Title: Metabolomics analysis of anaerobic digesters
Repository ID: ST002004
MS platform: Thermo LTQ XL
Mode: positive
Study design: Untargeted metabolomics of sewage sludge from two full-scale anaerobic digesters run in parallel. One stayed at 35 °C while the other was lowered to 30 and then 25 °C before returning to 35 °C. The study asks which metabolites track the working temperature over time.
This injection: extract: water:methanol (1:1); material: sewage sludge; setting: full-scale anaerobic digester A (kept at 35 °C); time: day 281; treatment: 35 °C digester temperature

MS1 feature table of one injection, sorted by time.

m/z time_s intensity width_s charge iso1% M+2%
225.054 211 3.9e4 106 - - -
124.087 211 9.3e3 10 - - -
60.044 212 3.8e5 24 - - -
64.015 213 3.1e5 6 - - -
124.086 214 1.3e4 24 - - -
424.363 214 8.3e3 42 - - -
88.075 215 2.8e5 11 - - -
168.933 215 8.5e3 14 - - -
242.080 215 2.3e4 113 - - -
270.091 215 1.9e4 32 - - -
274.283 215 9.8e3 11 - - -
286.122 215 7.8e3 11 - - -
268.097 216 1.0e4 25 - - -
325.073 216 9.0e3 16 - - -
287.117 217 7.5e4 32 - - -
300.290 217 9.9e3 17 - - -
325.073 217 7.6e3 18 - - -
64.015 218 3.7e5 12 - - -
182.949 221 7.5e3 9 - - -
269.088 222 1.9e5 54 - - -
164.037 222 1.3e4 19 - - -
74.096 223 4.0e4 45 - - -
181.027 224 8.4e3 32 - - -
59.060 227 3.0e5 6 - - -
356.352 227 1.0e4 44 - - -
370.295 228 2.9e4 147 - - -
242.113 228 1.9e4 42 - - -
284.098 228 1.1e4 46 - - -
81.044 228 8.2e3 15 - - -
274.288 228 8.1e3 17 - - -
512.414 228 8.1e3 16 - - -
274.259 228 7.8e3 18 - - -
570.457 228 7.4e3 14 - - -
60.044 228 3.3e5 6 - - -
59.060 228 2.7e5 5 - - -
177.032 229 2.3e4 32 - - -
126.066 229 2.0e4 42 - - -
193.143 229 7.9e3 52 - - -
59.060 231 2.7e5 6 - - -
259.107 231 9.1e3 11 - - -
330.336 234 1.8e4 96 - - -
118.086 234 1.7e4 9 - - -
96.921 234 1.0e4 7 - - -
258.242 235 1.4e4 80 - - -
372.036 235 9.1e3 35 - - -
143.082 235 8.5e3 7 - - -
244.191 236 3.3e4 15 - - -
274.279 236 2.5e4 18 - - -
123.092 237 1.5e4 26 - - -
226.180 237 9.2e3 9 - - -
88.075 240 2.9e5 26 - - -
60.044 240 3.6e5 19 - - -
165.113 240 9.7e3 15 - - -
64.015 241 3.6e5 6 - - -
59.060 242 2.9e5 10 - - -
159.043 242 6.5e4 94 - - -
274.267 242 2.2e4 31 - - -
164.110 243 1.7e5 10 - - -
96.922 243 1.1e4 9 - - -
82.052 243 8.0e3 14 - - -
409.183 246 1.1e4 23 - - -
131.081 246 9.5e3 65 - - -
289.113 246 9.3e3 5 - - -
112.895 246 9.1e3 32 - - -
388.254 247 5.4e4 58 1 21 -
328.321 247 1.5e4 65 - - -
141.065 247 9.5e3 8 - - -
455.350 247 8.3e3 11 - - -
307.044 248 3.5e4 60 - - -
286.106 248 1.2e4 22 - - -
165.113 249 9.7e3 9 - - -
81.044 250 7.8e3 19 - - -
111.066 251 1.1e4 7 - - -
350.326 252 8.6e3 66 - - -
333.263 253 8.3e3 7 - - -
326.067 253 8.0e3 39 - - -
59.060 254 2.8e5 8 - - -
274.267 254 1.7e4 21 - - -
143.081 254 1.1e4 33 - - -
251.077 254 8.5e3 10 - - -
325.072 254 7.9e3 30 - - -
60.044 255 3.8e5 10 - - -
286.121 256 1.3e4 31 - - -
372.036 256 9.4e3 6 - - -
165.113 257 9.1e3 9 - - -
268.097 258 1.4e4 6 - - -
118.086 259 2.6e4 36 - - -
88.075 260 2.8e5 14 - - -
81.044 260 7.4e3 25 - - -
162.946 261 1.7e4 49 - - -
274.283 262 7.5e3 10 - - -
164.110 265 2.2e5 22 - - -
146.980 265 5.5e4 48 - - -
496.420 265 9.3e3 19 - - -
129.065 265 8.2e3 68 - - -
300.053 267 9.6e3 37 - - -
96.922 267 8.4e3 6 - - -
274.261 267 8.4e3 11 - - -
59.060 268 3.2e5 11 1 1 -
179.972 269 1.4e4 12 - - -
